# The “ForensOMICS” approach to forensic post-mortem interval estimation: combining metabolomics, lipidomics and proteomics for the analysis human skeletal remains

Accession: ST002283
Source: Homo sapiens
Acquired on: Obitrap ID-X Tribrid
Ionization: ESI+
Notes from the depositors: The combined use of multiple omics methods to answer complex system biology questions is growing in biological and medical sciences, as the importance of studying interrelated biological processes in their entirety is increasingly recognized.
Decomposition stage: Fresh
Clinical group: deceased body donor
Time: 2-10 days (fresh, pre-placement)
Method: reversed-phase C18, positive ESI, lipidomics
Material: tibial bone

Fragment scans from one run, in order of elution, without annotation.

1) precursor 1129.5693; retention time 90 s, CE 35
M/Z | 1129.5721 | 171.0769 | 127.0867 | 1123.5706 | 937.2191 | 1121.1509 | 143.0818 | 129.1023 | 434.4688 | 322.7227 | 277.7795 | 176.8470 | 169.1338 | 211.1720 | 134.8596
Abund | 100 | 40 | 39 | 32 | 31 | 29 | 26 | 26 | 25 | 24 | 23 | 22 | 22 | 20 | 19

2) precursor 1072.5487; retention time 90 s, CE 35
M/Z | 1072.5438 | 242.1514 | 171.0770 | 952.5306 | 311.1364 | 143.0818 | 817.5875 | 155.0817 | 314.1742 | 244.7830 | 641.4813 | 334.9140 | 535.8920 | 645.7546 | 275.2619 | 291.1444 | 226.1191 | 193.9409
Abund | 100 | 21 | 21 | 19 | 19 | 18 | 18 | 18 | 18 | 18 | 17 | 17 | 17 | 16 | 16 | 16 | 16 | 15

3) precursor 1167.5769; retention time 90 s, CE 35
M/Z | 127.0871 | 171.0768 | 226.1184 | 268.1304 | 517.9180 | 641.1280 | 155.0814 | 387.1956 | 404.7564 | 227.8958 | 115.0868 | 211.1082 | 127.1664
Abund | 100 | 97 | 80 | 72 | 71 | 71 | 70 | 64 | 61 | 59 | 54 | 53 | 47

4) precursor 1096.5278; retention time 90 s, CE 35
M/Z | 171.0770 | 368.3389 | 369.0845 | 720.5623 | 133.0863 | 285.1561 | 120.0807 | 169.1341 | 340.2050 | 399.0400 | 334.7437 | 155.0819 | 426.6833 | 338.8010 | 121.8509 | 127.0868 | 143.0818
Abund | 100 | 70 | 65 | 65 | 64 | 62 | 61 | 61 | 60 | 59 | 55 | 55 | 53 | 53 | 52 | 48 | 47

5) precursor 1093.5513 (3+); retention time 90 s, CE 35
M/Z | 1093.5502 | 173.4562 | 173.4659 | 171.0767 | 1087.8806 | 1087.2334 | 242.1499 | 809.3774 | 1066.2632 | 203.9402 | 492.9838
Abund | 100 | 61 | 31 | 9 | 8 | 7 | 7 | 7 | 6 | 5 | 5

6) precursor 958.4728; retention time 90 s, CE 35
M/Z | 171.0769 | 511.4424 | 919.2934 | 647.8277 | 925.8547 | 483.8217 | 916.0751 | 242.1501 | 673.5062 | 534.6896 | 155.0821 | 159.9905 | 124.9747 | 127.0868
Abund | 100 | 54 | 52 | 52 | 50 | 50 | 49 | 47 | 46 | 43 | 38 | 35 | 35 | 32

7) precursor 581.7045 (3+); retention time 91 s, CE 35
M/Z | 173.4612 | 177.1125 | 221.1386 | 199.1255 | 251.6653 | 562.1544 | 545.1647 | 1548.1716 | 207.6389 | 879.4495 | 1623.6748 | 616.7813 | 1627.8983 | 665.6103 | 332.0187 | 178.7804 | 157.0867 | 162.0373
Abund | 100 | 19 | 14 | 11 | 8 | 6 | 6 | 6 | 6 | 6 | 6 | 5 | 5 | 5 | 5 | 4 | 4 | 4

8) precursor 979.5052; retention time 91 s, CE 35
M/Z | 979.5108 | 129.1023 | 127.0869 | 618.2137 | 169.1345 | 171.0768 | 157.0970 | 888.8911 | 238.1188 | 545.0611 | 143.0816 | 271.9619 | 162.7954 | 211.1450 | 565.7056 | 226.1190 | 192.9400 | 170.0897
Abund | 100 | 20 | 19 | 17 | 17 | 15 | 15 | 15 | 15 | 14 | 14 | 13 | 13 | 13 | 13 | 12 | 12 | 12

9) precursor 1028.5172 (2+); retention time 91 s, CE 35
M/Z | 173.4579 | 1028.5244 | 171.0769 | 886.4641 | 1022.1669 | 386.2058 | 226.1193 | 639.5677 | 879.8691 | 963.0029 | 277.4919 | 208.2216 | 325.6643 | 178.7279 | 210.9302
Abund | 100 | 91 | 10 | 7 | 7 | 6 | 6 | 6 | 6 | 6 | 5 | 5 | 5 | 5 | 4

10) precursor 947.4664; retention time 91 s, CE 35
M/Z | 171.0770 | 559.3286 | 723.3054 | 461.7458 | 156.9022 | 196.7670 | 127.0867 | 182.0630 | 169.1339 | 129.1027 | 99.0510 | 109.8706 | 112.9741 | 102.0555 | 103.0797
Abund | 100 | 68 | 67 | 59 | 54 | 53 | 53 | 53 | 51 | 48 | 45 | 41 | 38 | 34 | 33

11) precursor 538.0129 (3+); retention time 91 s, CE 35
M/Z | 177.1125 | 221.1388 | 173.4565 | 173.4651 | 199.1258 | 243.1518 | 283.1762 | 784.4919 | 353.2181 | 740.4636 | 265.1652 | 173.4710 | 404.8724 | 1308.0496 | 951.3002 | 146.0937 | 251.6658 | 229.6520
Abund | 100 | 94 | 75 | 44 | 39 | 25 | 25 | 18 | 16 | 16 | 15 | 14 | 14 | 12 | 12 | 11 | 11 | 11

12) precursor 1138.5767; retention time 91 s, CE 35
M/Z | 1138.5763 | 171.0763 | 129.1025 | 1132.2515 | 1131.0103 | 949.3081 | 927.4686 | 232.8345 | 223.0255 | 226.1187 | 120.0806 | 150.8356 | 127.0865 | 122.0082 | 128.0189
Abund | 100 | 25 | 14 | 12 | 12 | 10 | 10 | 9 | 9 | 9 | 8 | 7 | 7 | 7 | 6
